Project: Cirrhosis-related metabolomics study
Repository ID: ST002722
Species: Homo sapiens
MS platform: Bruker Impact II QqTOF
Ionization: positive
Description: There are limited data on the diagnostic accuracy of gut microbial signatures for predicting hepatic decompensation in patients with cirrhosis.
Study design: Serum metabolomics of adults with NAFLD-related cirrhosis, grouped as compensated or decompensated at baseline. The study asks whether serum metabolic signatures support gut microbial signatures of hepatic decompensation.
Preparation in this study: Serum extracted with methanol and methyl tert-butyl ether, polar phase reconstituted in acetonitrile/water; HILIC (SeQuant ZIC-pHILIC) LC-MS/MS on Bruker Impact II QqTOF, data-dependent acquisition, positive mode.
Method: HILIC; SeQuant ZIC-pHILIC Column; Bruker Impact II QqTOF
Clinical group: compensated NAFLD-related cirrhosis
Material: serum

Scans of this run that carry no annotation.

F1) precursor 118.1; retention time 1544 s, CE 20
|m/z|intensity|
|:-:|:-:|
|118.1|100|

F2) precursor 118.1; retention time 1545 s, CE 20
|m/z|intensity|
|:-:|:-:|
|118.1|100|

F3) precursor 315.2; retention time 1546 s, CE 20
|m/z|intensity|
|:-:|:-:|
|315.2|100|

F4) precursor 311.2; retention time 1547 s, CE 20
|m/z|intensity|
|:-:|:-:|
|311.2|100|

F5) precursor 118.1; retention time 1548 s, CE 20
|m/z|intensity|
|:-:|:-:|
|118.1|100|

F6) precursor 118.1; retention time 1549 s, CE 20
|m/z|intensity|
|:-:|:-:|
|118.1|100|

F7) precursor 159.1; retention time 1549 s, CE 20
|m/z|intensity|
|:-:|:-:|
|99.0|100|

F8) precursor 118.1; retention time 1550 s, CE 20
|m/z|intensity|
|:-:|:-:|
|118.1|100|

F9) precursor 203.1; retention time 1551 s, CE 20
|m/z|intensity|
|:-:|:-:|
|101.0|77|
|119.0|100|

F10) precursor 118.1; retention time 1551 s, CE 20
|m/z|intensity|
|:-:|:-:|
|118.1|100|

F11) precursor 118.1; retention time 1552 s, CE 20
|m/z|intensity|
|:-:|:-:|
|118.1|100|

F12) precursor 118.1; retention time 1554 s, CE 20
|m/z|intensity|
|:-:|:-:|
|118.1|100|

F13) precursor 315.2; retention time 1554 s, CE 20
|m/z|intensity|
|:-:|:-:|
|315.2|100|

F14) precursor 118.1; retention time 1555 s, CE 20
|m/z|intensity|
|:-:|:-:|
|118.1|100|

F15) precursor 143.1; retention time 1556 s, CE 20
|m/z|intensity|
|:-:|:-:|
|83.0|100|

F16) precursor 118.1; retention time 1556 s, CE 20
|m/z|intensity|
|:-:|:-:|
|118.1|100|

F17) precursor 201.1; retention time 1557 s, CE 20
|m/z|intensity|
|:-:|:-:|
|101.0|59|
|119.0|100|
|159.1|37|

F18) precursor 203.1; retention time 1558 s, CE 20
|m/z|intensity|
|:-:|:-:|
|101.0|79|
|119.0|100|

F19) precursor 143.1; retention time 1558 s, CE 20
|m/z|intensity|
|:-:|:-:|
|83.0|100|

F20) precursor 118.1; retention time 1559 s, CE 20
|m/z|intensity|
|:-:|:-:|
|118.1|100|

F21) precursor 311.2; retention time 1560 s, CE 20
|m/z|intensity|
|:-:|:-:|
|311.2|100|

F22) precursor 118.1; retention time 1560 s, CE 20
|m/z|intensity|
|:-:|:-:|
|118.1|100|

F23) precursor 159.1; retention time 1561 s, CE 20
|m/z|intensity|
|:-:|:-:|
|99.0|100|

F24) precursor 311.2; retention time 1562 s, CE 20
|m/z|intensity|
|:-:|:-:|
|311.2|100|

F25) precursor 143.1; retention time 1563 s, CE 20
|m/z|intensity|
|:-:|:-:|
|83.0|100|

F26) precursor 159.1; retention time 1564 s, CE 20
|m/z|intensity|
|:-:|:-:|
|99.0|100|

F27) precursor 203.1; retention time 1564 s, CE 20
|m/z|intensity|
|:-:|:-:|
|101.0|100|
|119.0|74|
|137.0|68|

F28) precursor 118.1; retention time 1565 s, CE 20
|m/z|intensity|
|:-:|:-:|
|118.1|100|

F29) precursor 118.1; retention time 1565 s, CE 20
|m/z|intensity|
|:-:|:-:|
|118.1|100|

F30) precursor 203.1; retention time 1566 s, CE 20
|m/z|intensity|
|:-:|:-:|
|101.0|85|
|119.0|100|
|137.0|39|

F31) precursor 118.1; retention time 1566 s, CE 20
|m/z|intensity|
|:-:|:-:|
|118.1|100|

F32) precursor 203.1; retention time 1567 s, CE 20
|m/z|intensity|
|:-:|:-:|
|101.0|64|
|119.0|100|

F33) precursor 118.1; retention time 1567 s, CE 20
|m/z|intensity|
|:-:|:-:|
|118.1|100|

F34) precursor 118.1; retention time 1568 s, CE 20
|m/z|intensity|
|:-:|:-:|
|118.1|100|

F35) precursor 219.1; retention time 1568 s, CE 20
|m/z|intensity|
|:-:|:-:|
|99.0|100|

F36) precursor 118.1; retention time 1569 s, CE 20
|m/z|intensity|
|:-:|:-:|
|118.1|100|

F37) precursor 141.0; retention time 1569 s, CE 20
|m/z|intensity|
|:-:|:-:|
|83.0|100|

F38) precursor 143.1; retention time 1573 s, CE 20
|m/z|intensity|
|:-:|:-:|
|83.0|100|

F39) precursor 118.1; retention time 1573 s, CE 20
|m/z|intensity|
|:-:|:-:|
|118.1|100|

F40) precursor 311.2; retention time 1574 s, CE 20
|m/z|intensity|
|:-:|:-:|
|311.2|100|

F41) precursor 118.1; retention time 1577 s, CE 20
|m/z|intensity|
|:-:|:-:|
|118.1|100|

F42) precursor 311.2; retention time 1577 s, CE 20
|m/z|intensity|
|:-:|:-:|
|311.2|100|

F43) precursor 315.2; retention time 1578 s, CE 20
|m/z|intensity|
|:-:|:-:|
|315.2|100|

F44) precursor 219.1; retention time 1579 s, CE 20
|m/z|intensity|
|:-:|:-:|
|99.0|100|
|117.0|36|

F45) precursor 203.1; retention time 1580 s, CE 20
|m/z|intensity|
|:-:|:-:|
|101.0|81|
|119.0|100|
|137.0|66|

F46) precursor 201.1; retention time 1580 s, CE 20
|m/z|intensity|
|:-:|:-:|
|101.0|100|
|119.0|51|
|159.1|26|

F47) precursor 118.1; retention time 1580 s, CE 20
|m/z|intensity|
|:-:|:-:|
|118.1|100|

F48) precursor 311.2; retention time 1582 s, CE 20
|m/z|intensity|
|:-:|:-:|
|311.2|100|

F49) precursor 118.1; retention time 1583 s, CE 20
|m/z|intensity|
|:-:|:-:|
|118.1|100|

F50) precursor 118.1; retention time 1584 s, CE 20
|m/z|intensity|
|:-:|:-:|
|118.1|100|

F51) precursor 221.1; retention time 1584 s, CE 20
|m/z|intensity|
|:-:|:-:|
|99.0|100|
